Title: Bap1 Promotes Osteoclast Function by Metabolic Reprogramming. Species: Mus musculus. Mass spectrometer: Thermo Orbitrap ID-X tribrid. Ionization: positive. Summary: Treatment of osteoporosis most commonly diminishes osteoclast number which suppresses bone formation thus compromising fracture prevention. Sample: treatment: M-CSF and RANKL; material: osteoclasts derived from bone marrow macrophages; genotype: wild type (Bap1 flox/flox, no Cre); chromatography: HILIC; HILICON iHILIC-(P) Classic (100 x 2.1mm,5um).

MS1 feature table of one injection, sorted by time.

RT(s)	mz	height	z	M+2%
199	331.161	1.1e4	-	-
199	147.113	9.1e3	-	-
199	295.190	8.6e3	-	-
199	121.065	7.6e3	-	-
201	432.238	3.7e4	-	-
201	184.072	1.3e4	-	-
201	111.092	1.3e4	-	-
201	70.065	1.2e4	-	-
201	135.066	1.0e4	-	-
201	336.122	8.2e3	-	-
203	368.425	1.2e5	1	-
203	455.189	5.5e4	-	-
203	141.113	3.1e4	-	-
203	120.084	2.9e4	-	-
203	500.356	2.7e4	-	-
203	106.086	2.0e4	-	-
203	570.288	1.8e4	-	-
203	343.006	1.6e4	-	-
203	116.037	1.5e4	-	-
203	139.095	1.5e4	-	-
203	439.186	1.4e4	-	-
203	95.049	1.3e4	-	-
203	454.191	1.1e4	-	-
203	319.161	1.1e4	-	-
203	128.071	1.0e4	-	-
203	94.040	1.0e4	-	-
203	469.255	9.5e3	-	-
203	108.056	7.7e3	-	-
203	109.065	7.4e3	-	-
204	228.098	1.7e5	1	-
204	326.378	6.5e4	1	-
204	350.219	5.7e4	1	-
204	461.254	5.2e4	-	-
204	570.329	3.3e4	1	-
204	95.024	2.2e4	-	-
204	227.139	2.1e4	-	-
204	388.394	2.0e4	-	-
204	237.087	1.9e4	-	-
204	166.092	1.7e4	-	-
204	119.073	1.5e4	-	-
204	374.284	1.4e4	-	-
204	522.275	1.2e4	-	-
204	250.080	1.0e4	-	-
204	301.151	1.0e4	-	-
204	255.159	9.3e3	-	-
206	113.047	2.2e4	-	-
206	718.023	1.8e4	-	-
206	111.067	1.8e4	-	-
206	112.053	1.5e4	-	-
206	296.135	1.4e4	-	-
206	127.087	1.4e4	-	-
206	345.002	1.2e4	-	-
206	152.107	8.8e3	-	-
208	605.063	2.7e4	-	-
208	441.250	2.5e4	-	-
208	716.025	1.8e4	-	-
208	126.055	1.3e4	-	-
208	722.017	9.8e3	-	-
208	288.005	9.7e3	-	-
208	609.057	9.4e3	-	-
208	758.570	9.0e3	-	-
208	237.123	8.6e3	-	-
210	340.394	4.3e4	-	-
210	79.007	7.2e3	-	-
212	298.347	1.2e5	1	-
212	127.073	4.0e4	-	-
212	488.271	3.4e4	-	-
212	433.248	2.8e4	-	-
212	551.062	2.4e4	-	-
212	338.342	1.9e4	-	-
212	290.002	1.6e4	-	-
212	716.346	1.4e4	-	-
212	110.060	1.3e4	-	-
212	417.555	1.3e4	-	-
212	308.091	1.2e4	-	-
212	662.061	1.1e4	-	-
213	242.158	5.7e4	-	-
213	339.048	3.3e4	-	-
213	607.061	2.5e4	1	-
213	418.553	1.4e4	-	-
213	311.548	1.1e4	-	-
213	258.279	1.1e4	-	-
213	365.550	1.0e4	-	-
215	606.062	3.1e4	-	-
215	447.052	2.1e4	-	-
215	550.062	2.1e4	-	-
215	718.058	2.0e4	-	-
215	368.352	1.8e4	-	-
215	341.045	1.3e4	-	-
217	118.092	4.6e4	-	-
217	230.047	2.4e4	-	-
217	419.552	1.7e4	-	-
219	118.084	1.5e5	-	-
219	714.065	8.9e4	-	-
219	118.090	7.7e4	-	-
219	181.038	6.7e4	-	-
219	119.083	6.2e4	-	-
219	712.068	5.6e4	-	-
219	553.059	4.6e4	-	-
219	555.056	3.9e4	-	-
219	554.057	3.1e4	-	-
219	445.055	2.1e4	-	-
219	503.051	2.1e4	-	-
219	79.229	9.5e3	-	-
220	495.239	6.8e4	-	-
220	270.315	5.7e4	-	-
220	400.379	4.6e4	-	-
220	794.353	2.9e4	2	-
220	108.068	2.3e4	-	-
220	222.149	2.2e4	-	-
220	658.066	1.6e4	-	-
220	720.020	1.5e4	-	-
220	98.073	1.2e4	-	-
222	407.265	9.0e4	1	-
222	118.090	8.8e4	-	-
222	435.271	5.6e4	-	-
222	342.337	3.4e4	-	-
222	433.212	1.4e4	-	-
222	79.008	1.1e4	-	-
224	262.165	1.9e5	1	-
224	173.478	1.3e5	-	-
224	559.151	1.2e5	1	-
224	137.057	3.6e4	-	-
224	138.030	3.3e4	-	-
224	640.439	3.3e4	-	-
224	453.706	2.7e4	-	-
224	137.033	2.3e4	-	-
226	110.035	2.0e5	-	-
226	132.106	5.4e4	-	-
226	146.081	4.5e4	-	-
226	94.040	4.3e4	-	-
226	204.132	3.5e4	-	-
226	480.176	3.2e4	-	-
226	455.188	3.1e4	-	-
226	239.139	2.0e4	-	-
226	450.270	1.6e4	-	-
227	132.105	1.3e5	1	38
227	204.129	9.3e4	-	-
227	205.120	3.8e4	-	-
227	145.049	3.4e4	-	-
229	137.050	1.9e5	1	47
229	119.035	1.9e5	-	-
229	843.420	1.3e5	1	-
229	327.141	1.3e5	-	-
229	400.183	6.3e4	-	-
229	453.204	5.5e4	-	-
229	372.347	5.3e4	-	-
229	826.394	4.6e4	-	-
229	137.055	4.1e4	-	-
229	144.102	4.0e4	-	-
229	93.045	2.6e4	-	-
229	521.260	2.0e4	-	-
229	114.091	1.8e4	-	-
229	269.099	1.7e4	-	-
229	145.134	1.6e4	-	-
229	521.272	1.5e4	-	-
231	227.114	1.7e5	1	-
231	499.251	1.1e5	1	-
231	85.028	9.8e4	-	-
231	478.322	7.1e4	1	-
231	204.118	6.2e4	-	-
231	498.340	6.0e4	-	-
231	270.085	5.6e4	-	-
231	512.210	4.7e4	-	-
231	133.099	4.6e4	-	-
231	307.044	3.9e4	-	-
231	299.208	3.5e4	-	-
231	373.062	3.2e4	-	-
231	501.304	2.3e4	-	-
231	458.334	1.8e4	-	-
231	203.103	1.7e4	-	-
232	526.262	1.6e5	1	-
232	530.330	1.3e5	1	-
232	790.443	1.1e5	2	-
232	873.431	1.1e5	1	-
232	256.300	6.5e4	-	-
232	856.404	4.8e4	-	-
232	86.098	4.1e4	-	-
232	531.408	2.5e4	-	-
232	316.234	1.9e4	-	-
232	424.219	1.8e4	-	-
234	373.281	1.5e5	1	-
234	597.156	3.0e4	-	-
234	338.342	2.9e4	-	-
234	234.041	2.7e4	-	-
236	122.097	2.0e5	-	-
236	132.108	2.4e4	-	-
236	347.156	1.4e4	-	-
237	495.766	1.5e5	2	-
237	371.192	8.1e4	-	-
237	525.256	7.2e4	-	-
237	844.460	4.9e4	-	-
237	389.056	3.5e4	-	-
237	175.054	3.0e4	-	-
237	341.045	2.7e4	-	-
237	582.822	2.0e4	-	-
237	269.113	1.9e4	-	-
237	716.025	1.7e4	-	-
237	111.055	1.6e4	-	-
237	718.023	1.4e4	-	-
239	162.076	1.1e5	-	-
239	651.317	1.1e5	1	-
239	716.061	6.4e4	-	-
239	497.060	5.0e4	-	-
239	232.044	4.1e4	-	-
239	767.896	3.7e4	-	-
239	416.214	3.6e4	-	-
239	607.060	3.1e4	-	-
239	285.217	3.0e4	-	-
239	474.292	1.8e4	-	-
239	352.124	1.5e4	-	-
239	86.098	1.3e4	-	-
239	312.548	9.5e3	-	-
241	479.261	1.1e5	1	-
241	654.346	5.3e4	-	-
241	566.293	4.6e4	-	-
241	393.177	4.2e4	-	-
241	504.212	3.7e4	-	-
241	424.208	3.3e4	-	-
241	606.062	2.7e4	3	-
241	485.236	2.5e4	-	-
241	518.309	1.5e4	-	-
241	428.214	1.4e4	-	-
243	604.385	1.9e5	-	-
243	722.887	1.1e5	2	-
243	88.076	6.3e4	-	-
243	244.119	3.8e4	-	-
243	184.072	3.7e4	-	-
243	230.047	3.4e4	-	-
243	450.048	3.4e4	-	-
243	69.070	2.6e4	-	-
243	421.256	2.6e4	-	-
243	570.289	2.3e4	-	-
243	348.326	2.1e4	-	-
244	536.308	1.9e5	1	-
244	224.113	1.1e5	-	-
244	210.043	1.1e5	-	-
244	177.087	1.1e5	-	-
244	360.188	8.5e4	-	-
244	296.124	7.1e4	-	-
244	358.197	5.1e4	-	-
244	257.124	4.9e4	-	-
244	344.041	4.7e4	-	-
244	597.332	4.2e4	-	-
244	503.246	4.1e4	-	-
244	608.060	3.0e4	-	-
244	447.220	2.8e4	-	-
244	345.177	2.7e4	-	-
244	573.343	2.5e4	-	-
244	361.172	2.4e4	-	-
244	782.569	2.3e4	-	-
244	90.055	2.2e4	-	-
244	196.067	2.0e4	-	-
244	488.271	1.9e4	-	-
244	130.109	1.8e4	-	-
244	379.236	1.7e4	-	-
244	720.019	1.5e4	-	-
244	486.256	1.5e4	-	-
244	194.070	1.3e4	-	-
246	283.050	2.0e5	-	-
246	502.324	1.9e5	1	-
246	138.055	1.4e5	-	-
246	444.057	9.9e4	1	-
246	391.053	9.7e4	-	-
246	222.097	9.1e4	-	-
246	393.051	8.7e4	-	-
246	721.055	7.5e4	-	-
246	181.038	7.4e4	-	-
246	289.041	7.2e4	-	-
246	650.853	6.7e4	2	-
246	499.057	6.6e4	-	-
246	327.166	6.5e4	-	-
246	526.262	6.4e4	-	-
246	186.076	6.4e4	-	-
246	694.347	6.3e4	2	-
246	770.938	6.1e4	2	-
246	553.059	5.8e4	-	-
246	402.198	5.8e4	-	-
246	168.066	5.3e4	-	-
246	554.057	5.1e4	1	41
246	551.062	4.9e4	-	-
246	142.061	4.9e4	-	-
246	228.269	4.6e4	-	-
246	469.240	4.5e4	-	-
246	412.219	4.0e4	-	-
246	442.059	3.9e4	-	-
246	301.151	3.7e4	-	-
246	319.161	3.2e4	-	-
246	503.051	2.8e4	-	-
246	605.064	2.6e4	-	-
246	473.235	2.4e4	-	-
246	403.219	2.4e4	-	-
246	495.063	2.4e4	-	-
246	472.240	2.3e4	-	-
246	349.172	2.3e4	-	-
246	516.314	2.2e4	-	-
246	381.188	1.9e4	-	-
246	658.067	1.8e4	-	-
246	390.199	1.8e4	-	-
246	364.551	1.7e4	-	-
246	392.052	1.7e4	-	-
246	492.293	1.7e4	-	-
246	628.414	1.6e4	-	-
246	662.061	1.4e4	-	-
246	136.076	1.0e4	-	-
248	446.054	1.6e5	1	50
248	707.076	1.1e5	-	-
248	274.140	7.8e4	-	-
248	175.071	7.2e4	-	-
248	331.161	6.6e4	-	-
248	332.182	6.1e4	-	-
248	395.047	5.3e4	-	-
248	501.054	5.0e4	-	-
248	339.048	4.0e4	-	-
248	84.044	3.8e4	-	-
248	358.172	3.5e4	-	-
248	660.064	3.4e4	-	-
248	670.342	3.4e4	-	-
248	397.172	3.4e4	-	-
248	96.044	2.8e4	-	-
248	144.066	2.7e4	-	-
248	141.113	2.6e4	-	-
248	365.550	2.6e4	-	-
248	459.220	2.6e4	-	-
248	337.051	2.2e4	-	-
248	723.052	1.9e4	-	-
248	445.229	1.8e4	-	-
248	79.230	1.2e4	-	-
250	617.278	1.7e5	-	-
250	315.166	1.6e5	-	-
250	295.129	1.4e5	-	-
250	376.154	1.3e5	-	-
250	164.092	1.3e5	-	-
250	289.151	9.1e4	-	-
250	393.250	7.4e4	1	-
250	130.050	5.7e4	-	-
250	415.219	5.7e4	-	-
250	587.267	5.3e4	-	-
250	401.203	5.2e4	-	-
250	206.102	4.9e4	-	-
250	127.050	4.8e4	-	-
250	287.135	4.5e4	-	-
250	324.167	4.1e4	-	-
250	126.022	3.5e4	-	-
250	271.202	3.4e4	-	-
250	386.203	3.3e4	-	-
250	455.225	3.1e4	-	-
250	362.192	2.8e4	-	-
250	438.198	2.3e4	-	-
250	474.256	2.1e4	-	-
250	777.883	2.1e4	-	-
250	406.193	2.1e4	-	-
250	448.204	2.1e4	-	-
250	561.288	2.1e4	-	-
250	238.093	1.9e4	-	-
251	173.092	1.3e5	-	-
251	799.449	1.2e5	2	-
251	247.129	1.2e5	-	-
251	213.098	9.7e4	-	-
251	248.149	9.6e4	-	-
251	230.113	8.9e4	-	-
251	302.305	8.8e4	-	-
251	231.098	7.7e4	-	-
251	687.216	7.1e4	1	-
251	281.113	6.2e4	-	-
251	384.188	5.9e4	-	-
251	372.188	5.8e4	-	-
251	432.209	5.7e4	-	-
251	419.214	5.1e4	-	-
251	543.361	4.8e4	-	-
251	443.225	3.7e4	-	-
251	201.087	3.4e4	-	-
251	181.064	3.3e4	-	-
251	326.071	3.2e4	-	-
251	556.273	3.0e4	-	-
251	275.135	2.6e4	-	-
251	502.251	2.6e4	-	-
251	357.177	2.6e4	-	-
251	384.098	2.5e4	-	-
251	515.319	2.2e4	-	-
251	446.276	2.0e4	-	-
251	461.201	2.0e4	-	-
251	406.182	1.9e4	-	-
251	559.345	1.8e4	-	-
251	346.172	1.6e4	-	-
251	587.352	1.2e4	-	-
253	203.103	1.3e5	-	-
253	690.403	9.6e4	-	-
253	538.281	9.2e4	1	-
253	150.055	7.4e4	-	-
253	398.203	5.3e4	-	-
253	234.108	5.0e4	-	-
253	391.237	4.3e4	-	-
253	148.097	4.1e4	-	-
253	506.244	4.0e4	-	-
253	451.253	3.5e4	-	-
253	303.309	3.4e4	-	-
253	474.329	2.9e4	-	-
253	435.209	2.6e4	-	-
253	270.145	2.0e4	-	-
